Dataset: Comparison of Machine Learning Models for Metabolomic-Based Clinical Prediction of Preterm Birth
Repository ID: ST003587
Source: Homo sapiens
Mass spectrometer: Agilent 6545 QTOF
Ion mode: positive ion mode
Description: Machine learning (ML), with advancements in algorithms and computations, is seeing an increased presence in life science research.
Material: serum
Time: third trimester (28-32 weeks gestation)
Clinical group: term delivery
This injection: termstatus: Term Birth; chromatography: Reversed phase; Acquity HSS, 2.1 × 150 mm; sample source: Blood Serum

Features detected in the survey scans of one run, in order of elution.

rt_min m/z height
9.16 411.197 7.7e2
9.16 451.163 2.0e3
9.16 494.323 8.6e2
9.17 432.268 1.2e3
9.17 425.214 1.1e3
9.17 329.208 7.9e2
9.18 518.323 2.8e3
9.18 278.639 7.4e2
9.18 540.304 9.0e2
9.19 429.791 8.9e2
9.20 432.770 6.2e2
9.20 309.204 5.7e2
9.20 512.216 1.4e3
9.20 470.367 8.0e2
9.21 542.323 2.1e3
9.21 495.190 1.8e3
9.21 365.171 1.3e3
9.21 564.304 7.3e2
9.21 324.141 9.4e2
9.21 462.305 8.8e2
9.21 290.639 6.6e2
9.21 722.464 5.5e2
9.21 540.246 4.8e2
9.21 797.521 4.8e2
9.21 483.225 4.6e2
9.22 475.323 2.8e3
9.22 337.234 2.1e3
9.22 445.278 2.0e3
9.22 427.267 7.6e2
9.23 242.117 1.3e3
9.23 235.167 9.0e2
9.23 293.208 6.6e2
9.23 319.187 1.6e3
9.24 410.256 1.5e3
9.24 593.367 4.8e2
9.25 511.287 7.7e2
9.25 571.355 5.7e2
9.25 397.255 9.3e2
9.25 410.757 6.3e2
9.26 265.178 4.7e2
9.26 388.243 1.2e3
9.26 407.778 8.5e2
9.26 272.258 4.9e2
9.27 151.148 4.6e2
9.28 439.229 2.1e3
9.28 244.227 1.4e3
9.28 191.179 6.2e2
9.28 265.156 5.1e2
9.28 153.591 4.7e2
9.29 186.185 6.0e2
9.29 305.208 2.3e3
9.29 295.189 1.6e3
9.29 330.226 6.8e2
9.30 313.200 6.8e2
9.30 358.258 5.0e2
9.30 279.099 2.5e3
9.31 325.198 1.9e3
9.31 351.157 6.3e2
9.31 753.495 9.0e2
9.33 546.864 7.6e2
9.33 279.156 7.2e2
9.33 674.503 5.0e2
9.34 172.977 6.3e2
9.34 679.459 2.7e3
9.35 431.297 1.8e3
9.35 383.166 7.4e2
9.35 710.472 5.7e2
9.35 267.192 5.5e2
9.35 516.305 2.2e3
9.35 549.341 8.8e2
9.35 261.183 6.4e2
9.35 321.202 5.3e2
9.36 266.639 1.7e3
9.36 704.513 6.0e2
9.37 365.172 1.2e3
9.37 366.229 4.8e2
9.37 415.210 9.3e2
9.38 335.161 3.3e3
9.38 511.287 8.2e2
9.39 709.469 1.8e3
9.39 231.159 1.1e3
9.39 311.154 6.0e2
9.40 527.329 1.1e3
9.40 353.228 7.8e2
9.40 170.097 8.1e2
9.41 524.851 8.1e2
9.42 439.265 7.9e2
9.42 228.101 6.9e2
9.43 439.229 2.3e3
9.43 227.101 9.2e2
9.43 315.682 4.8e2
9.43 418.163 4.6e2
9.44 298.177 2.5e3
9.44 401.174 2.1e3
9.44 259.168 2.0e3
9.44 551.383 2.0e3
9.44 336.195 1.9e3
9.44 220.133 1.6e3
9.44 217.159 1.3e3
9.44 291.156 1.2e3
